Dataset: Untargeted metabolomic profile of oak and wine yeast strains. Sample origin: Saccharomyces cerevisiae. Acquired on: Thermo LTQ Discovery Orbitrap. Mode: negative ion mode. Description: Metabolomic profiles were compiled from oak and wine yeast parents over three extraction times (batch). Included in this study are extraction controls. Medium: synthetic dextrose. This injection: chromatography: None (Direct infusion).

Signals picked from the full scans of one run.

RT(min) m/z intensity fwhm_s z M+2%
0.48 97.030 3.5e4 21 - -
0.49 655.961 4.2e5 3 - -
0.49 656.276 1.5e5 3 - -
0.49 163.993 8.0e4 8 - -
0.49 72.899 4.5e4 7 - -
0.49 72.908 4.1e4 4 - -
0.49 164.006 4.0e4 5 - -
0.50 163.999 1.2e5 3 - -
0.50 72.885 6.5e4 4 - -
0.50 182.931 3.9e4 13 - -
0.51 655.592 4.4e5 2 - -
0.51 655.530 4.2e5 2 - -
0.51 72.848 8.3e4 3 - -
0.51 72.836 5.3e4 8 - -
0.52 655.416 3.0e5 4 - -
0.52 655.359 2.5e5 4 - -
0.52 163.869 7.7e4 6 - -
0.52 163.885 7.7e4 5 - -
0.52 72.833 5.2e4 4 - -
0.52 163.798 3.2e4 3 - -
0.53 655.433 3.5e5 4 - -
0.53 655.043 1.8e5 5 - -
0.53 654.981 1.6e5 1 - -
0.53 326.569 1.0e5 4 - -
0.53 163.823 8.5e4 3 - -
0.53 163.874 7.1e4 5 - -
0.53 163.856 7.0e4 4 - -
0.53 72.815 6.1e4 3 - -
0.53 163.830 5.0e4 3 - -
0.53 72.828 4.6e4 3 - -
0.54 163.981 7.5e4 11 - -
0.54 72.874 5.7e4 10 - -
0.55 655.387 4.5e5 6 - -
0.55 655.856 3.2e5 5 - -
0.55 656.146 8.6e4 2 - -
0.55 195.698 5.8e4 4 - -
0.55 196.518 2.1e4 3 - -
0.55 655.484 3.4e5 2 - -
0.55 655.298 2.9e5 2 - -
0.55 655.686 2.6e5 3 - -
0.55 163.860 9.0e4 9 - -
0.55 163.817 7.1e4 3 - -
0.55 72.823 3.5e4 3 - -
0.55 326.611 3.0e4 4 - -
0.56 655.556 3.6e5 2 - -
0.56 326.550 2.3e5 4 - -
0.56 59.050 1.9e5 15 - -
0.56 163.899 1.1e5 2 - -
0.56 163.842 9.6e4 4 - -
0.56 163.851 8.0e4 9 - -
0.56 163.876 7.8e4 7 - -
0.56 72.843 7.1e4 4 - -
0.56 72.820 6.8e4 3 - -
0.56 81.640 1.8e4 3 - -
0.57 655.648 4.6e5 4 - -
0.57 655.517 3.1e5 3 - -
0.57 72.845 7.8e4 3 - -
0.58 163.943 5.6e4 4 - -
0.58 164.064 3.0e4 3 - -
0.58 357.018 2.5e4 2 - -
0.59 655.779 3.8e5 4 - -
0.59 656.088 2.9e5 5 - -
0.59 656.322 1.4e5 2 - -
0.59 656.411 1.2e5 2 - -
0.59 656.187 9.3e4 3 - -
0.59 164.044 7.8e4 5 - -
0.59 72.904 6.7e4 3 - -
0.59 164.027 6.6e4 3 - -
0.59 164.018 6.2e4 5 - -
0.59 101.061 3.2e4 5 - -
0.59 655.989 3.0e5 4 - -
0.59 656.155 1.7e5 3 - -
0.59 72.893 5.8e4 9 - -
0.59 72.905 3.7e4 5 - -
0.60 656.022 3.5e5 5 - -
0.60 163.925 1.1e5 9 - -
0.60 395.247 4.9e4 9 - -
0.60 139.017 3.8e4 11 - -
0.60 99.043 3.1e4 5 - -
0.61 326.578 1.1e5 2 - -
0.61 163.965 9.6e4 5 - -
0.61 163.961 9.2e4 4 - -
0.61 656.308 7.6e4 3 - -
0.61 164.022 6.8e4 14 - -
0.61 164.005 6.5e4 6 - -
0.61 72.891 6.0e4 3 - -
0.61 81.637 2.4e4 10 - -
0.62 164.015 5.8e4 3 - -
0.62 72.912 3.1e4 5 - -
0.63 655.215 2.1e5 3 1 -
0.63 326.527 8.1e4 4 - -
0.63 72.828 6.9e4 3 - -
0.63 72.814 5.7e4 2 - -
0.63 337.205 3.6e4 6 - -
0.63 79.958 2.4e4 5 - -
0.64 655.660 4.5e5 5 - -
0.64 655.605 2.7e5 6 3 -
0.64 78.959 3.7e4 6 - -
0.64 163.992 1.2e5 5 - -
0.64 163.985 9.7e4 4 - -
